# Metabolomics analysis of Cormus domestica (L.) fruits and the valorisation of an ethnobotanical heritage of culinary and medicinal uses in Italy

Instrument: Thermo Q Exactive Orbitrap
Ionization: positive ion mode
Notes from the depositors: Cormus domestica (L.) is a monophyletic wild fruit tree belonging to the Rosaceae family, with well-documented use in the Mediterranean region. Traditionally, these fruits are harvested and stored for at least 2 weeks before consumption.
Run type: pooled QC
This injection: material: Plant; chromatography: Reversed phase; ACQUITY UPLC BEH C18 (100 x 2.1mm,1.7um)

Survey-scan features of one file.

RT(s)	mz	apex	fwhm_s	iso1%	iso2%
138	289.0916	1.4e6	7	-	-
140	149.0023	2.1e6	109	-	-
142	120.9807	1.9e6	4	-	-
146	339.1048	4.9e6	6	-	-
146	334.1494	1.2e6	5	19	-
147	143.0337	2.7e6	4	-	-
147	120.9807	1.5e6	3	-	-
147	137.0596	4.1e6	7	9	-
148	262.9849	1.1e6	11	-	-
148	186.0452	2.6e6	10	-	-
148	89.0232	1.1e6	10	-	-
149	323.0735	1.4e6	7	-	-
149	247.0123	1.9e6	10	-	-
149	120.9806	1.5e6	2	-	-
149	261.9769	1.3e6	10	-	-
152	183.0985	1.1e6	5	-	-
152	181.9869	1.8e6	228	-	-
152	120.9807	1.8e6	8	-	-
153	355.0997	4.9e6	6	16	-
153	171.0652	1.9e6	6	-	-
153	146.0598	1.7e6	7	-	-
155	116.9858	5.2e6	89	-	-
155	143.0337	2.6e6	15	-	-
156	187.0078	1.3e6	105	-	-
157	178.1224	1.5e6	26	-	-
157	140.0680	1.4e6	24	-	-
158	132.9581	3.5e6	313	-	-
158	222.1486	2.3e6	5	14	-
158	119.0188	1.8e6	255	-	-
159	116.9858	5.9e6	5	-	-
159	157.0833	1.9e6	8	-	-
159	120.9807	1.7e6	6	-	-
159	220.1178	9.4e6	10	9	-
159	353.0840	6.0e6	5	14	-
159	242.0996	4.6e6	6	10	-
159	169.0494	3.5e6	5	9	-
159	348.1285	3.0e6	5	14	-
162	116.9858	5.5e6	3	-	-
162	139.0751	1.2e6	3	-	-
163	359.1309	1.6e6	3	17	-
163	111.0439	6.1e6	8	6	-
164	182.0784	1.1e6	8	-	-
164	323.1099	2.6e6	4	15	-
165	143.0337	2.8e6	15	-	-
165	116.9858	5.7e6	2	-	-
165	120.9807	1.4e6	4	-	-
166	211.0937	1.8e6	8	-	-
166	273.0942	1.1e6	6	-	-
167	231.0836	1.5e6	4	-	-
167	347.0949	1.0e6	3	-	-
167	303.1049	1.3e6	3	-	-
167	111.0803	1.4e6	11	-	-
167	153.1101	1.3e6	5	-	-
167	171.1015	1.0e6	10	-	-
168	206.1385	1.1e6	3	-	-
168	243.1200	1.3e6	9	-	-
169	195.1226	2.6e6	11	9	-
169	240.1802	1.1e6	11	-	-
169	217.1043	3.3e6	8	9	-
170	370.1128	7.7e6	10	19	-
170	372.1286	7.2e6	5	-	-
170	398.1442	3.9e6	5	20	-
170	193.0705	2.9e6	10	10	-
170	179.0336	2.4e6	7	12	-
170	431.0445	1.0e6	12	-	-
170	115.0388	3.2e6	2	-	-
170	157.0494	1.0e6	15	-	-
170	375.0683	8.4e6	6	18	-
171	373.1320	1.2e6	6	-	-
171	115.0388	3.2e6	1	-	-
172	318.1546	3.1e6	4	17	-
172	439.0544	1.4e6	11	-	-
172	136.1119	2.4e6	8	-	-
173	194.1174	2.6e6	48	-	-
173	183.0987	3.6e6	7	-	-
173	161.1170	2.0e6	7	-	-
173	143.1065	3.0e6	7	-	-
173	216.1228	2.5e6	7	11	-
173	206.1749	1.6e6	7	-	-
173	125.0959	1.2e6	9	-	-
173	107.0854	1.1e6	8	-	-
174	455.0263	1.9e6	11	23	35
174	463.0208	1.5e6	11	33	50
174	385.1125	1.4e6	10	-	-
175	374.0754	2.6e6	10	-	-
175	726.2235	1.9e6	5	37	-
175	729.1631	1.8e6	10	45	-
175	107.0490	1.3e6	9	-	-
175	145.0282	1.2e6	4	-	-
175	89.0382	1.2e6	6	-	-
175	373.1128	1.2e6	6	28	-
176	393.0577	4.1e6	11	21	-
176	551.1227	1.9e6	10	51	-
176	117.0333	1.6e6	9	-	-
176	168.0653	1.5e6	6	-	-
176	728.1701	1.5e6	4	74	-
176	226.1282	1.3e6	11	-	-
176	371.0970	3.8e6	10	20	-
176	454.0187	2.3e6	11	-	-
176	374.5769	1.1e6	10	-	-
177	303.1048	2.8e6	6	13	-
177	334.1493	4.5e6	8	15	-
178	339.1048	6.4e6	3	14	-
178	116.9857	6.4e6	12	-	-
178	137.0595	1.7e6	10	-	-
178	211.0573	1.2e6	7	-	-
178	171.0621	1.1e6	5	-	-
178	120.9806	1.1e6	1	-	-
178	157.0833	4.9e6	5	7	-
179	332.1336	3.5e6	9	16	-
179	337.0890	3.5e6	4	16	-
180	143.0337	2.5e6	8	-	-
181	245.0993	2.8e6	5	9	-
181	180.1016	1.2e6	9	-	-
181	258.1810	1.1e6	3	-	-
182	131.0701	1.5e6	6	-	-
182	113.0596	8.2e6	6	6	-
182	153.0520	7.5e6	5	7	-
184	301.1256	1.3e6	8	-	-
184	120.9807	1.2e6	47	-	-
185	222.1486	2.1e6	4	14	-
185	143.1065	1.6e6	12	-	-
186	183.0987	3.8e6	5	-	-
186	227.1250	1.5e6	7	-	-
186	369.1153	1.9e6	3	18	-
186	167.0704	1.2e6	5	-	-
187	141.0908	7.4e6	5	9	-
187	160.9597	1.2e6	158	-	-
187	123.0803	2.4e6	7	9	-
188	116.9858	8.4e6	10	-	-
188	325.0916	5.1e6	6	16	-
188	246.1698	4.4e6	6	13	-
188	223.0938	3.5e6	6	-	-
188	365.0840	3.0e6	7	19	-
188	183.1018	2.6e6	3	10	-
188	224.1278	1.1e6	6	-	-
188	231.1701	2.6e6	7	11	-
188	253.1520	2.6e6	4	13	-
188	272.1967	1.2e6	3	-	-
188	125.0596	2.4e6	6	-	-
189	104.9632	2.1e6	92	-	-
190	204.1229	6.4e6	5	9	-
190	232.1541	5.8e6	5	13	-
190	109.0647	3.3e6	5	8	-
190	187.0967	1.8e6	5	13	-
190	168.0654	1.1e6	5	-	-
190	129.0520	4.4e6	144	5	-
190	179.0672	2.7e6	5	8	-
190	183.0986	1.6e6	5	-	-
190	97.0647	1.1e6	6	-	-
190	367.1497	1.1e6	6	20	-
191	143.0337	2.2e6	6	-	-
191	102.0912	5.2e6	4	6	-
192	226.1911	1.7e6	3	-	-
192	163.1326	2.0e6	5	-	-
193	127.1116	5.1e6	5	9	-
193	185.1146	5.1e6	5	9	-
193	145.1221	3.1e6	5	-	-
193	227.0788	2.0e6	5	10	-
193	146.0598	1.5e6	5	-	-
193	243.0473	1.0e6	5	-	-
193	117.0909	1.3e6	5	-	-
193	139.0728	1.3e6	4	-	-
193	159.0915	1.0e6	5	-	-
194	309.0943	1.3e6	5	-	-
195	116.9858	9.0e6	3	-	-
195	143.0337	2.1e6	6	-	-
195	383.0945	2.1e6	6	17	-
196	165.0545	1.3e6	4	-	-
196	101.0960	3.0e6	5	7	-
196	83.0854	5.6e6	5	-	-
197	157.0833	5.2e6	5	7	-
197	135.1014	2.0e6	5	-	-
197	119.1065	1.7e6	5	-	-
199	220.1541	1.8e6	5	-	-
199	335.1099	1.1e6	5	16	-
199	97.0647	1.1e6	5	-	-
199	133.0646	3.4e6	5	9	-
199	157.0859	2.5e6	5	10	-
199	241.1043	1.1e6	10	-	-
201	471.1470	1.0e6	6	-	-
201	236.1642	3.9e6	5	14	-
202	208.1905	1.8e6	6	-	-
202	247.0851	1.1e6	6	-	-
203	347.2401	1.6e6	4	18	-
203	143.0337	2.1e6	1	-	-
203	229.1043	1.1e6	5	-	-
204	163.9764	9.6e6	201	-	-
204	301.1256	3.5e6	5	13	-
204	347.1674	2.3e6	8	8	-
204	231.1701	1.4e6	5	-	-
204	151.0752	1.3e6	8	-	-
204	141.0884	1.7e6	3	-	-
205	83.0854	4.2e6	4	7	-
205	101.0960	1.7e6	4	-	-
205	136.0731	3.5e6	4	7	-
206	143.0337	2.0e6	3	-	-
206	353.1203	2.0e6	5	14	-
206	303.1412	3.6e6	5	13	-
206	274.1646	1.0e6	4	-	-
